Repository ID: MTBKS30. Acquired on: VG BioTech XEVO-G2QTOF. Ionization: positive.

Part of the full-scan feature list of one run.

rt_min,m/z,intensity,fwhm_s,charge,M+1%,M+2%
0.27,163.940,4.5e2,6,1,18,-
0.28,117.932,2.0e2,3,-,-,-
0.29,139.960,2.1e2,2,-,-,-
0.29,171.148,1.5e2,3,-,-,-
0.30,184.986,3.1e2,2,-,-,-
0.30,130.009,1.3e2,3,-,-,-
0.31,145.929,3.6e2,6,-,-,-
0.31,161.970,1.4e2,3,-,-,-
0.32,182.961,1.8e2,3,-,-,-
0.36,107.951,2.9e2,8,-,-,-
0.36,154.968,1.3e2,3,-,-,-
0.38,159.966,3.0e2,3,-,-,-
0.38,182.960,1.2e2,2,-,-,-
0.38,143.958,3.6e2,2,-,-,-
0.38,131.975,1.2e2,2,-,-,-
0.39,158.002,1.8e2,1,-,-,-
0.39,161.970,1.3e2,2,-,-,-
0.39,130.010,1.2e2,3,-,-,-
0.39,171.993,1.9e2,4,-,-,-
0.41,147.930,1.4e2,6,-,-,-
0.41,117.934,3.7e2,9,-,-,-
0.41,159.970,3.2e2,2,-,-,-
0.41,145.927,2.1e2,6,-,-,-
0.42,142.959,2.7e2,1,-,-,-
0.42,158.006,1.9e2,2,-,-,-
0.43,159.962,2.7e2,1,-,-,-
0.43,186.978,1.9e2,2,-,-,-
0.44,136.949,1.2e2,2,-,-,-
0.44,145.954,1.6e2,4,-,-,-
0.45,142.956,1.6e2,4,-,-,-
0.45,142.961,2.3e2,3,-,-,-
0.45,89.940,1.3e2,2,-,-,-
0.46,154.991,1.4e2,4,-,-,-
0.46,223.059,2.0e2,2,-,-,-
0.47,182.988,3.1e2,3,-,-,-
0.47,186.982,1.9e2,2,-,-,-
0.47,143.961,3.2e2,4,-,-,-
0.48,158.002,3.2e2,5,-,-,-
0.48,182.961,2.2e2,5,-,-,-
0.50,154.968,2.2e2,4,-,-,-
0.50,130.008,1.3e2,9,-,-,-
0.50,184.963,1.3e2,3,-,-,-
0.52,171.994,2.0e2,5,-,-,-
0.52,156.968,1.8e2,4,-,-,-
0.52,131.971,1.2e2,6,-,-,-
0.53,97.970,2.0e2,7,-,-,-
0.53,161.970,1.4e2,10,-,-,-
0.53,159.967,3.7e2,2,-,-,-
0.53,117.938,1.9e2,2,-,-,-
0.54,182.985,3.4e2,15,-,-,-
0.54,146.936,1.5e2,7,-,-,-
0.54,171.148,1.2e2,3,-,-,-
0.54,145.931,3.5e2,9,-,-,-
0.55,223.063,1.2e2,5,-,-,-
0.55,114.971,1.3e2,7,-,-,-
0.56,147.930,2.0e2,3,-,-,-
0.56,139.961,1.4e2,1,-,-,-
0.57,154.968,1.8e2,5,-,-,-
0.57,107.955,1.6e2,3,-,-,-
0.57,136.951,1.6e2,3,-,-,-
0.58,97.970,2.3e2,8,-,-,-
0.58,146.940,1.3e2,5,-,-,-
0.59,145.926,2.3e2,2,-,-,-
0.59,241.883,1.4e2,3,-,-,-
0.60,163.940,3.7e2,2,-,-,-
0.60,143.958,3.9e2,8,-,-,-
0.60,184.986,3.6e2,6,-,-,-
0.61,156.963,2.2e2,7,-,-,-
0.61,186.981,1.6e2,4,-,-,-
0.61,89.939,1.2e2,7,-,-,-
0.61,118.946,3.2e2,4,-,-,-
0.62,100.932,1.3e2,2,-,-,-
0.62,187.961,1.2e2,1,-,-,-
0.62,145.954,2.1e2,4,-,-,-
0.66,163.942,3.4e2,4,-,-,-
0.66,118.940,3.8e2,6,-,-,-
0.67,107.951,2.7e2,7,-,-,-
0.67,158.002,1.9e2,5,-,-,-
0.68,113.961,3.3e2,9,-,-,-
0.68,142.960,2.2e2,2,-,-,-
0.68,139.962,2.1e2,2,-,-,-
0.68,146.936,1.6e2,2,-,-,-
0.68,149.932,1.4e2,14,-,-,-
0.69,97.966,2.1e2,5,-,-,-
0.72,158.010,3.3e2,7,-,-,-
0.72,272.939,3.2e2,6,-,-,-
0.72,94.546,2.4e2,3,-,-,-
0.73,337.973,4.1e2,6,-,-,-
0.87,87.044,2.5e2,9,-,-,-
0.89,304.149,4.8e2,5,-,-,-
0.94,186.076,4.1e2,8,-,-,-
0.94,900.202,3.7e2,3,-,-,-
0.94,448.165,3.7e2,4,-,-,-
0.94,223.064,3.6e2,8,-,-,-
0.94,117.055,3.0e2,7,-,-,-
0.94,279.037,2.6e2,8,-,-,-
0.94,187.004,2.6e2,9,-,-,-
0.94,173.020,2.4e2,9,-,-,-
0.94,394.033,1.3e2,6,-,-,-
0.96,150.077,3.9e2,7,-,-,-
